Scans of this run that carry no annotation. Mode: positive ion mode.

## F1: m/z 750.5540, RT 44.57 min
strong (>30%): 183.9783 478.3357 496.3603
medium (5-30%): 595.4231 732.5807
weak (<5%): 390.3530 609.6951 691.5198 707.7169 733.5310

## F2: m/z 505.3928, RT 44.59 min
strong (>30%): 487.4731 488.5616 496.7508
medium (5-30%): 207.2076 283.0806 301.3219 351.2927 407.3638 411.2749 417.2184 419.8669 442.9252 445.3242 447.3756 449.2819 464.2561 470.3790 475.2116

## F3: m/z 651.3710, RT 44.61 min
strong (>30%): 595.3974
medium (5-30%): 591.2677 633.4895 645.1830
weak (<5%): 185.0181 231.1570 243.1748 323.2795 339.2351 483.1980 493.3555 519.7659 520.3754 566.3591 577.5028 584.9312 596.3536 629.4550

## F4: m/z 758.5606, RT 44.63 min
strong (>30%): 184.0160 617.5723 740.7198
medium (5-30%): 281.0948 429.1843 446.4667 503.1443 573.6151 697.4697 699.6377 702.5028 741.5565
weak (<5%): 341.0911 445.3411 504.2159 599.7430 714.5552 750.0222

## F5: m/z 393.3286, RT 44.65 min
strong (>30%): 281.2089 375.2786
medium (5-30%): 148.9948 150.0872 151.0593 155.1559 167.0526 262.0240 279.1854 280.2288 335.0127 337.2886 347.3996 351.1976 357.3864 376.1458 383.7858 384.6873

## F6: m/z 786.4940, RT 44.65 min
strong (>30%): 184.0703 786.4924
medium (5-30%): 350.1654 568.3292
weak (<5%): 124.9980

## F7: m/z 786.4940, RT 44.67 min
strong (>30%): 568.3836
medium (5-30%): 184.0379 350.1805 727.6216 768.6582
weak (<5%): 569.4246 645.5857 726.8684

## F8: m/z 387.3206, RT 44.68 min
strong (>30%): 95.0843 97.0999 105.0684 109.0996 123.1150
medium (5-30%): 111.1152 121.0630 137.1304 151.1457 249.2536 267.2643
weak (<5%): 93.0684 103.0528 125.1305 165.1616 179.1765 193.1918 369.3864

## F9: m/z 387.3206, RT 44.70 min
strong (>30%): 267.2354
medium (5-30%): 97.0744 105.0829 137.1180 249.2259 369.3315
weak (<5%): 95.0878 109.0600 111.0803 123.0796 151.0743 165.1940

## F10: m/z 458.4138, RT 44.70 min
strong (>30%): 174.1463 325.3057 458.4138
medium (5-30%): 156.1360 440.4037
weak (<5%): 98.0952 116.1054

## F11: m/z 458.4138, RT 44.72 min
strong (>30%): 174.0841 325.2825
medium (5-30%): 326.2791 440.4492 441.4164
weak (<5%): 156.0605

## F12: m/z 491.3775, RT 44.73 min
strong (>30%): 431.2850 473.3018
medium (5-30%): 155.0645 347.2298 383.0428 392.3465 393.2065 403.1140 409.6506 415.1932 416.2786 433.2150 435.2463 446.4063 449.3209 450.3063 474.3052 483.1206

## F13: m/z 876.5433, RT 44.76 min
strong (>30%): 606.1398 658.8212 691.9921 789.6067 791.4749 817.7168 818.7493 846.2659 858.9110 859.8324
medium (5-30%): 301.9989 548.6266 584.6610 671.5632 694.5115 707.3462 760.6240 821.3938

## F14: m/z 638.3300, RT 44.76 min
strong (>30%): 184.0704
medium (5-30%): 124.9977 185.0740 186.0749 337.0182 338.0215 393.0795 394.0842 526.1747 582.2359
weak (<5%): 147.1145 283.2581 311.2884 469.1076 470.1125 525.1721 581.2338

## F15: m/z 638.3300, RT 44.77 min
strong (>30%): 582.2589
medium (5-30%): 184.0282 581.2698
weak (<5%): 185.0276 526.2828 583.1617 620.6788 621.3958

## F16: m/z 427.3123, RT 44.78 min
strong (>30%): 111.0425 427.3122
medium (5-30%): 101.0584 129.0529
weak (<5%): 95.0837 147.0629 193.7803 269.2075 324.3230 351.9789 409.3097 416.7229

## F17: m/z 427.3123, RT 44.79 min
strong (>30%): 269.1380 409.3263
medium (5-30%): 128.9713 287.2360 410.3524
weak (<5%): 111.0316 141.0553 315.3231 367.2971

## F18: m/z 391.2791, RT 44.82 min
strong (>30%): 148.9926 279.1448
medium (5-30%): 166.9789 261.0459 373.3730
weak (<5%): 251.0456 259.9573 331.1977 349.1349

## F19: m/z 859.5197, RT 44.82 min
strong (>30%): 184.0703 283.0144 284.0178
medium (5-30%): 185.0739 262.2498 285.0180 287.2319 313.2669 577.4993 599.4860
weak (<5%): 135.1165 263.2497 265.0046 546.0909 575.4954 576.4955 663.9893 837.6282

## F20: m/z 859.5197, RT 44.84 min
strong (>30%): 283.0323 599.5557
medium (5-30%): 184.0919 269.2653 284.0010 285.0852 343.3372 478.2431 479.2897 521.3870 547.2493 576.6436 577.6689 598.5871 676.8859 827.7743 832.9849 841.5316

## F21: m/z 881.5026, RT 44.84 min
strong (>30%): 283.0146
medium (5-30%): 313.2689 599.4937 621.4760
weak (<5%): 203.0494 265.0044 415.2154 639.4863

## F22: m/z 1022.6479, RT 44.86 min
strong (>30%): 286.9857 903.4818
medium (5-30%): 194.0590 262.2484 264.2650 301.7254 360.3912 453.2649 463.2170 470.3527 587.7280 879.4783 884.2401 904.4713
weak (<5%): 240.7814 377.8690 532.4255 912.1235

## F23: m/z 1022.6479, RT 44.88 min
strong (>30%): 903.6094 1004.7054
medium (5-30%): 518.5381 536.6428 842.7393 860.7357 937.4467 959.5551 962.6080 1005.7996
weak (<5%): 434.4393 698.5925 879.4141 904.8635 908.8654 940.6797 949.5297 964.9504

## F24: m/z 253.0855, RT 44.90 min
strong (>30%): 108.9249 116.9663 168.9813 195.0326
medium (5-30%): 95.0841 109.0999 123.1151 126.9352 132.9608 137.1305 150.9537 150.9710 193.0000 196.1656 211.0267 229.9199 235.2006 239.9165

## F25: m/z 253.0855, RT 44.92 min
strong (>30%): 193.0715 194.9946 211.1004 235.2639
medium (5-30%): 165.1911 169.0668 177.0237 207.1889 217.2402 236.2202
weak (<5%): 111.0416 135.1238 147.0984 171.1724 174.9163 178.9739 197.2060 210.1840

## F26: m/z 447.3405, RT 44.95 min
strong (>30%): 141.0322 289.1374 307.1923
medium (5-30%): 149.0599 288.2690 429.3762
weak (<5%): 166.9680 178.0384 233.1740 303.2504 329.1839 337.2131 387.4029 391.2921 398.1948 411.0307 430.5014

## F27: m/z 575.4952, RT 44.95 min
strong (>30%): 95.0842 109.0996 121.0994 135.1147 575.4943
medium (5-30%): 93.0686 97.0999 107.0841 111.1152 123.1150 137.1304 149.1302 163.1456 219.2072 237.2176 263.2326 265.2482
weak (<5%): 139.1097

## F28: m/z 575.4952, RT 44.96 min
strong (>30%): 237.1726 263.2185 265.2069 319.2223 501.5263 557.5260
medium (5-30%): 121.1068 134.9807 137.1247 149.0699 163.1341 177.1173 219.1799 239.2322 247.2419 293.3128 321.2784 339.3716

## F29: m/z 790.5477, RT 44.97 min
strong (>30%): 591.4210 605.7380 772.6602
medium (5-30%): 184.0352 440.2793 506.4444 547.6450 598.5542 649.5746 650.4211 667.6583 731.6007 738.0322 745.5465 747.7401 756.6102 773.5924
weak (<5%): 496.3618

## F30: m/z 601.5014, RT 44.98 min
strong (>30%): 91.0530 95.0842 109.0996 119.0839 313.2689 314.2726 315.2756 601.5019
medium (5-30%): 93.0686 96.0876 105.0685 107.0840 120.0871 121.0994 123.1152 133.0992 203.1762 204.1790

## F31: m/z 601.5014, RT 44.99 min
strong (>30%): 313.3223 314.2325 315.3286
medium (5-30%): 269.2034 270.2159
weak (<5%): 138.0726 161.1099 203.1778 204.2418 240.2558 265.1962 339.4177 345.3978 368.3447 369.3204 523.4542 557.3013 583.5684

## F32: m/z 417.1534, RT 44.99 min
strong (>30%): 147.1146 228.9989 417.1525
medium (5-30%): 161.1301 215.1395 223.0483 279.1103 305.0291 361.0910
weak (<5%): 91.0530 133.0992 147.0181 159.0181 159.0780 165.0287 189.1608 210.9885 241.0586

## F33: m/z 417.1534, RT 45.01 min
strong (>30%): 279.0689 335.1557 361.0821
medium (5-30%): 215.1233 222.9986 228.9512 271.2304 305.0398 399.3902
weak (<5%): 147.1370 159.1013 165.0627 187.1694 193.0551 211.0389 362.1575 400.2168

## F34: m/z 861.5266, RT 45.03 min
strong (>30%): 599.5262 601.5986
medium (5-30%): 283.0358 475.3035 523.2243 600.4965 605.2409 619.6613 662.7352 703.7020 787.4465 801.5026 826.6697 842.6458 843.5891 844.4218
weak (<5%): 460.3596 834.6738

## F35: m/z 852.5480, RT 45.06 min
strong (>30%): 765.6000 793.9176 852.5472
medium (5-30%): 200.1394 239.1807 427.2596 434.1636 535.2834 603.6801 634.5765 690.9880 728.7463 792.8162 795.6237 808.5759 824.8580 834.6132
weak (<5%): 686.3508

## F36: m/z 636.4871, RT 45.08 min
strong (>30%): 183.9904 581.2849
medium (5-30%): 618.4254
weak (<5%): 311.1868 353.1316 564.2744 619.4591

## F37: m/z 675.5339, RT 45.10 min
strong (>30%): 183.9668
medium (5-30%): 587.2318 657.5277
weak (<5%): 348.2556 392.9219 530.2864 581.3253 619.3256 658.8093

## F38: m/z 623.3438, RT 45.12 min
strong (>30%): 623.3515
medium (5-30%): 339.3197 415.1165 416.1812 417.1768 567.3536
weak (<5%): 161.0534 225.0844 225.9914 226.9910 229.1078 230.0957 239.0722 240.0709 337.2643 338.1848 481.1360 566.6505

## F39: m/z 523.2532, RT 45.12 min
strong (>30%): 107.0476 159.0780
medium (5-30%): 117.0682 131.0474 131.0836 144.0548 145.0626 159.0184 215.0799
weak (<5%): 91.0530 121.0630 129.0681 133.0629 141.0677 147.0782 169.0735 256.2596

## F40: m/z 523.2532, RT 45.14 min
strong (>30%): 159.0040 215.0184 253.0615
medium (5-30%): 131.0794 505.2012
weak (<5%): 107.0883 141.1199 271.0953 467.2833

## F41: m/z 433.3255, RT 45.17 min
strong (>30%): 98.9828 210.9467
medium (5-30%): 149.0209 208.9499 320.9141 322.9114
weak (<5%): 212.9441

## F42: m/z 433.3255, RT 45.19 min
strong (>30%): 320.8710 322.8845
medium (5-30%): 127.1285 141.0416 148.9824 208.8832 210.9507 275.1315 289.0584 307.2166 318.9419 415.4381
weak (<5%): 293.1913 321.8957 377.0557 416.3050

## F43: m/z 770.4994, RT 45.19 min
strong (>30%): 770.4993
medium (5-30%): 184.0706 334.1716 552.3350
weak (<5%): 219.1711

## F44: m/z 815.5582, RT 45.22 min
strong (>30%): 219.0004 407.2576 430.2014 459.0681 513.1608 529.1226 545.5681 606.5975 614.6702 617.4589 717.4645 755.4675 756.5953 797.8121
medium (5-30%): 567.5591 599.3792 757.5977 769.7493

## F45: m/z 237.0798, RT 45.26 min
strong (>30%): 116.9665 195.0332
medium (5-30%): 134.9767
weak (<5%): 152.9870

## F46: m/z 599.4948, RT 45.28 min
strong (>30%): 95.0843 119.0839 313.2693 599.4949
medium (5-30%): 91.0531 93.0687 97.0999 105.0686 107.0841 109.0997 117.0682 121.0994 123.1152 133.0993 147.1145 203.1765 239.2336 367.2794

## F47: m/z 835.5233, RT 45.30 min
strong (>30%): 576.6947 595.4698 687.8726 747.8096 748.5397 775.7195 776.6222 792.8267 817.6395
medium (5-30%): 293.2255 312.1368 355.2270 400.2215 583.4685 613.4138 712.7189 764.7961 788.0565

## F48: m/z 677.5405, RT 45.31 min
strong (>30%): 184.0706
medium (5-30%): 185.0741 186.0749

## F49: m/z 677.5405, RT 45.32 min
strong (>30%): 183.9830 185.0376
medium (5-30%): 186.0487 659.5793
weak (<5%): 530.2964 587.5332 601.3718 634.1431 641.4823

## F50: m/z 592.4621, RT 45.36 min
strong (>30%): 104.1057
medium (5-30%): 124.9981 184.0706 592.4609
weak (<5%): 229.1763

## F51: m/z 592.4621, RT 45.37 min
strong (>30%): 280.1622 364.2920 451.4255 574.5587 575.4462 583.7217
medium (5-30%): 229.2200 313.2704 339.8690 504.4918 505.4988 515.3926 533.6910 534.5209 547.5043 548.3261 562.4441 569.8696

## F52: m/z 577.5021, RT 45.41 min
strong (>30%): 95.0843 96.0876 109.0997 121.0995 123.1151 577.5023
medium (5-30%): 93.0686 97.0999 107.0841 110.1030 122.1027 124.1183 133.0991 135.1148 137.1306 149.1302 263.2335 264.2362

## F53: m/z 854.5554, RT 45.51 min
strong (>30%): 184.0280 287.1113 795.6177 798.5645 822.6195 836.5765 837.7090
medium (5-30%): 635.0411 637.4208 652.4272 669.6940 670.5852 671.6368 713.5184 756.6675 794.6461 827.4133 845.6317

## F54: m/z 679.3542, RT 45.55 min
strong (>30%): 184.0704 185.0740 186.0747
medium (5-30%): 187.0788
weak (<5%): 123.8663 123.8740 133.0840 194.9856 224.8236 583.6359

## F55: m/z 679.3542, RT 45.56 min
strong (>30%): 184.1156 309.8533 643.5113 661.5298 662.6434
medium (5-30%): 186.1481 258.2249 267.1040 491.3799 505.7711 519.5239 535.4477 547.5256 549.4663 576.5094 604.7982 616.0228 618.7811

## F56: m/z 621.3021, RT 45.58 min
strong (>30%): 415.2266 433.1887 509.2485 565.3036
medium (5-30%): 215.1223 225.0405 239.0439 241.2103 271.2330 279.0461 295.1441 335.2623 337.1887 351.2224 377.1077 453.2180 603.5026
weak (<5%): 161.0775

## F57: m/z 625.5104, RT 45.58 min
strong (>30%): 91.0530 93.0686 95.0842 97.0998 105.0684 107.0840 109.0996 117.0682 119.0838 121.0993 131.0835 133.0991 135.1147 339.2841
medium (5-30%): 123.1151 145.0990 147.1146 203.1759

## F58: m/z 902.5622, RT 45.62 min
strong (>30%): 286.9578 884.7153 885.5939
medium (5-30%): 603.5782 639.4532 641.4873 717.8190 761.3556 782.7828 799.2888 814.6525 817.5474 842.5560 843.4849 844.4255 866.6664 867.8326 870.4196

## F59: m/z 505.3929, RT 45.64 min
strong (>30%): 447.2608 487.3488 488.5493 496.6057
medium (5-30%): 219.0471 223.9628 336.1855 351.4128 377.1853 399.3073 403.1880 411.1161 417.0103 421.2966 423.2979 433.4737 446.3665 470.2903

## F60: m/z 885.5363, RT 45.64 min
strong (>30%): 184.0703 625.5095
medium (5-30%): 185.0756 269.2238 283.0148 287.2315 313.2473 339.2845 369.2714
weak (<5%): 109.8797 130.0389 400.0385 490.5369 532.3915 544.1191 684.8514 734.4188 857.1108

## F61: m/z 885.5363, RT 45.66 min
strong (>30%): 625.5179
medium (5-30%): 184.0042 269.2242 623.6530 731.6501 827.6719 849.7443 867.6105 868.9481
weak (<5%): 542.2091 626.4635 666.2899 794.9772 798.5630 801.6575 843.7787 853.5232 857.6957

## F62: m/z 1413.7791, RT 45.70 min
strong (>30%): 388.1156 550.1651 884.5942 885.5964 886.5982 1047.6479 1413.7748
medium (5-30%): 389.1188 551.1682 1046.6444 1048.6483 1250.7245
weak (<5%): 208.0547 390.1212 552.1727 893.2824 1251.7216 1266.7150

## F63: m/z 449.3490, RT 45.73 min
strong (>30%): 141.0363 142.1616 289.2855 290.1219 291.1240 308.1964 309.1557 431.2948
medium (5-30%): 99.0739 123.1292 143.1494 169.0238 307.2870 389.3043 393.0790 403.2514 432.2250
weak (<5%): 148.8823

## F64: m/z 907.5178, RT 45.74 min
strong (>30%): 283.0146
medium (5-30%): 339.2843 625.5090 647.4910
weak (<5%): 203.0493 265.0044 441.2311 665.5024

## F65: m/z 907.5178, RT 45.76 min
strong (>30%): 647.5109
medium (5-30%): 282.9179 625.4861
weak (<5%): 665.5125

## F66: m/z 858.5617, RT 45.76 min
strong (>30%): 184.0703 283.0145
medium (5-30%): 284.0183 576.4977
weak (<5%): 185.0743 575.4984 598.4798 858.5746

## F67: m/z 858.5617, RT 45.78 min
strong (>30%): 282.9981 598.6157
medium (5-30%): 184.1164 284.0717 576.6331 597.6217 616.6412 712.4501 755.0033 773.7892 799.7076 840.7897
weak (<5%): 505.4600 573.4674 695.6261 771.6678 828.6375 831.3934

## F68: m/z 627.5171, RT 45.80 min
strong (>30%): 91.0529 93.0686 95.0842 105.0683 109.0996 119.0838 121.0992 133.0992 339.2845 340.2871 341.2900 627.5167
medium (5-30%): 96.0873 97.0998 120.0873 135.1149 203.1762 450.9702

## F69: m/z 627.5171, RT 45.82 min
strong (>30%): 339.3255 340.2680 341.3478
medium (5-30%): 270.3023 345.2415 394.3954 609.5069
weak (<5%): 131.1738 247.3060 266.8607 269.2977 272.2679 289.2980 467.4958 469.5735 567.3175 569.4662 585.3284

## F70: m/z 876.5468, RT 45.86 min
strong (>30%): 598.3655 621.4211 689.4624 789.8071 817.6575
medium (5-30%): 347.3524 487.1944 549.4135 578.4935 604.1866 697.7739 716.4702 762.7732 775.6689 791.5114 815.5223 821.0302 832.4200

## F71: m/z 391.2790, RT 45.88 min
strong (>30%): 161.0401 165.0740 191.0911 195.2005 278.9974 332.9253 334.2493 363.0801 373.3489
medium (5-30%): 139.0650 167.1109 179.0063 219.2385 345.1931 354.8247

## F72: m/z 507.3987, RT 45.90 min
strong (>30%): 489.4204 490.3649
medium (5-30%): 225.1110 291.2752 321.1510 365.3536 369.3512 393.4617 395.1054 405.2179 447.4806 448.4738 449.2157 451.3557 463.3808 491.0591
weak (<5%): 233.1447 461.3734

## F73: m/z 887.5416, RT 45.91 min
strong (>30%): 184.0702
medium (5-30%): 185.0733 340.2908 625.5070 626.5082 627.5173
weak (<5%): 106.9970 270.2307 455.2133 586.1042

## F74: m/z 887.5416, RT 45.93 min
strong (>30%): 627.6026 869.6962
medium (5-30%): 184.0613 283.0654 283.9993 339.3498 423.9610 443.3682 625.5369 626.6231 713.7062 810.6268 831.5675 833.1970
weak (<5%): 660.6344 683.2627 829.7448 878.5992

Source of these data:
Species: Homo sapiens
Instrument: LTQ Orbitrap Velos
Extract: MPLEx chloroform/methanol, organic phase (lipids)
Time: 48 h
Strain: Calu-3
Material: cultured lung cells, lipid extract
Method: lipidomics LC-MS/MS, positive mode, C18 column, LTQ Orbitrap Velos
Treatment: pandemic H1N1 influenza virus (Cal04)
Project: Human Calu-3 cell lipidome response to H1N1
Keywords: omics, lipidomics, H7N9
MassIVE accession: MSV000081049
